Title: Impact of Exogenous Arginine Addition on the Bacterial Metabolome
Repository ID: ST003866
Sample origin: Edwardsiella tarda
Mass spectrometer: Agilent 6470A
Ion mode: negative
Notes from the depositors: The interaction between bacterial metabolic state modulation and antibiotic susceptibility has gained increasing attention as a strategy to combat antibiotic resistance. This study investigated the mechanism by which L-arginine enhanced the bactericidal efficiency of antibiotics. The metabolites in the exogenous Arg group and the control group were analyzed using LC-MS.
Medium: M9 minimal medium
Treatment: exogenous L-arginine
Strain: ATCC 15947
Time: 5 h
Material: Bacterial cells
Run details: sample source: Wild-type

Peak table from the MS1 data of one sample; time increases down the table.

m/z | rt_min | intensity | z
522.156 | 7.69 | 9.9e5 | 1
480.189 | 7.69 | 9.0e5 | -
105.558 | 7.69 | 8.8e5 | -
762.169 | 7.69 | 4.7e5 | -
552.190 | 7.69 | 4.1e5 | -
620.177 | 7.69 | 3.5e5 | -
140.034 | 7.70 | 4.5e5 | -
427.209 | 7.71 | 9.7e5 | 1
368.147 | 7.73 | 9.5e5 | -
384.143 | 7.73 | 7.0e5 | -
584.284 | 7.74 | 9.3e5 | 1
115.924 | 7.74 | 4.3e5 | -
165.040 | 7.77 | 1.5e6 | -
149.008 | 7.77 | 4.0e5 | -
271.228 | 7.80 | 2.4e6 | 1
339.215 | 7.80 | 7.2e5 | -
471.236 | 7.80 | 3.4e5 | -
301.157 | 7.80 | 3.3e5 | -
521.213 | 7.81 | 9.4e5 | 1
410.231 | 7.83 | 8.2e5 | -
454.229 | 7.84 | 2.4e6 | 1
435.175 | 7.85 | 5.4e5 | -
293.179 | 7.86 | 2.1e6 | 1
762.169 | 7.86 | 7.7e5 | 1
552.189 | 7.86 | 6.0e5 | -
199.169 | 7.86 | 4.8e5 | -
423.251 | 7.86 | 4.3e5 | -
492.774 | 7.86 | 3.4e5 | -
574.171 | 7.86 | 3.4e5 | -
105.558 | 7.87 | 1.9e6 | -
522.156 | 7.87 | 1.7e6 | 1
694.181 | 7.87 | 1.6e6 | 1
480.189 | 7.87 | 1.4e6 | 1
105.560 | 7.87 | 9.6e5 | -
845.471 | 7.87 | 6.9e5 | -
867.453 | 7.87 | 5.9e5 | -
548.177 | 7.87 | 5.6e5 | -
196.037 | 7.87 | 4.5e5 | -
576.163 | 7.87 | 4.5e5 | -
620.176 | 7.87 | 4.2e5 | -
